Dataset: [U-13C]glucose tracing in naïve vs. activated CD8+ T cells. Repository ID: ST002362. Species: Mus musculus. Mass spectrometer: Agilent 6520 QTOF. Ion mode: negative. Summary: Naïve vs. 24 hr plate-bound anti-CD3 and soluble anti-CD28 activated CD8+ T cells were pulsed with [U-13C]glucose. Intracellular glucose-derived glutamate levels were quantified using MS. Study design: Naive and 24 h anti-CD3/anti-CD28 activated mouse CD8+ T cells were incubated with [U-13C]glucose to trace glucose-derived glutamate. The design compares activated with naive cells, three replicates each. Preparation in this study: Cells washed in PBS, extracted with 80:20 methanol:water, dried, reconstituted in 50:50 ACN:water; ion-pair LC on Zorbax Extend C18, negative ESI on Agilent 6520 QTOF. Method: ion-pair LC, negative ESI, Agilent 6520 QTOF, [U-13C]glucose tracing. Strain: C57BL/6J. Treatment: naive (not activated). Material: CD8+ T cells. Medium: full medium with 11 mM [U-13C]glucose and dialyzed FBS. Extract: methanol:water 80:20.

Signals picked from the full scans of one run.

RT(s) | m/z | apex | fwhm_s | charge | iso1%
104 | 415.020 | 1.5e3 | 5 | - | -
104 | 283.010 | 1.5e3 | 7 | - | -
104 | 192.996 | 1.5e3 | 6 | - | -
104 | 523.016 | 1.4e3 | 19 | - | -
104 | 529.026 | 1.4e3 | 15 | - | -
104 | 531.016 | 1.3e3 | 5 | - | -
104 | 365.024 | 1.3e3 | 2 | - | -
104 | 515.028 | 1.3e3 | 5 | - | -
104 | 485.019 | 1.3e3 | 2 | - | -
104 | 127.075 | 1.3e3 | 1 | - | -
104 | 199.098 | 1.1e3 | 1 | - | -
104 | 527.026 | 1.1e3 | 4 | - | -
104 | 241.011 | 3.4e3 | 6 | - | -
104 | 301.011 | 2.3e3 | 4 | - | -
104 | 237.006 | 1.6e3 | 2 | - | -
104 | 397.020 | 1.5e3 | 2 | - | -
104 | 365.014 | 1.4e3 | 7 | - | -
104 | 513.026 | 1.3e3 | 6 | - | -
104 | 565.028 | 1.2e3 | 7 | - | -
104 | 125.023 | 1.1e3 | 1 | - | -
104 | 216.996 | 1.1e3 | 3 | - | -
104 | 269.005 | 2.5e3 | 5 | - | -
104 | 321.011 | 2.3e3 | 18 | - | -
104 | 287.010 | 2.1e3 | 2 | - | -
104 | 175.001 | 2.1e3 | 3 | - | -
104 | 271.011 | 1.8e3 | 6 | - | -
104 | 274.998 | 1.8e3 | 14 | - | -
104 | 214.996 | 1.7e3 | 3 | - | -
104 | 251.012 | 1.7e3 | 4 | - | -
104 | 247.005 | 1.5e3 | 5 | - | -
104 | 317.009 | 1.5e3 | 3 | - | -
104 | 239.007 | 1.4e3 | 5 | - | -
104 | 347.019 | 1.3e3 | 2 | - | -
104 | 263.006 | 1.3e3 | 2 | - | -
104 | 216.998 | 1.3e3 | 3 | - | -
104 | 349.012 | 1.3e3 | 5 | - | -
105 | 207.002 | 2.4e3 | 3 | - | -
105 | 305.017 | 2.3e3 | 11 | - | -
105 | 319.007 | 2.3e3 | 10 | - | -
105 | 197.038 | 2.0e3 | 2 | - | -
